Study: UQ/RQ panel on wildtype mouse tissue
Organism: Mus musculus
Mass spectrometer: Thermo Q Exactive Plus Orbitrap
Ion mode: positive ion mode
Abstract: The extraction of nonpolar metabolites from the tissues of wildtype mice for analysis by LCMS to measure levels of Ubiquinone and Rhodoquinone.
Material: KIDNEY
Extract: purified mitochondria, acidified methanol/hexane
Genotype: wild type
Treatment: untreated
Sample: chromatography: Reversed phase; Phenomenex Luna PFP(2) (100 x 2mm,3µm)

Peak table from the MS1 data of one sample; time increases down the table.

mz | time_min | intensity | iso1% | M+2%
669.418 | 4.53 | 5.0e4 | 55 | -
883.734 | 4.53 | 4.6e4 | - | -
986.733 | 4.53 | 3.9e4 | - | -
731.422 | 4.53 | 3.7e4 | - | -
794.696 | 4.54 | 1.3e5 | - | -
605.544 | 4.54 | 1.3e5 | 53 | -
798.660 | 4.54 | 1.2e5 | - | -
649.629 | 4.54 | 1.2e5 | - | -
699.581 | 4.54 | 1.1e5 | - | -
647.500 | 4.54 | 1.0e5 | - | -
767.527 | 4.54 | 1.0e5 | - | -
717.550 | 4.54 | 9.1e4 | - | -
828.533 | 4.54 | 8.7e4 | - | -
683.538 | 4.54 | 8.4e4 | - | -
879.587 | 4.54 | 7.6e4 | - | -
797.661 | 4.54 | 7.4e4 | - | -
921.749 | 4.54 | 7.1e4 | - | -
989.728 | 4.54 | 6.6e4 | - | -
616.578 | 4.54 | 6.2e4 | - | -
637.388 | 4.54 | 6.1e4 | - | -
914.763 | 4.54 | 4.8e4 | - | -
899.454 | 4.54 | 4.6e4 | - | -
942.726 | 4.54 | 4.3e4 | - | -
651.632 | 4.54 | 3.9e4 | - | -
646.524 | 4.54 | 3.7e4 | - | -
982.724 | 4.54 | 3.6e4 | - | -
841.579 | 4.54 | 3.5e4 | - | -
713.457 | 4.55 | 1.2e5 | - | -
657.539 | 4.55 | 1.1e5 | - | -
695.443 | 4.55 | 1.1e5 | - | -
703.564 | 4.55 | 1.0e5 | - | -
895.733 | 4.55 | 1.0e5 | - | -
854.718 | 4.55 | 9.7e4 | - | -
711.564 | 4.55 | 8.5e4 | - | -
884.762 | 4.55 | 8.5e4 | - | -
669.550 | 4.55 | 8.5e4 | - | -
707.498 | 4.55 | 7.1e4 | - | -
885.730 | 4.55 | 6.5e4 | - | -
948.753 | 4.55 | 6.0e4 | - | -
968.714 | 4.55 | 5.7e4 | 81 | -
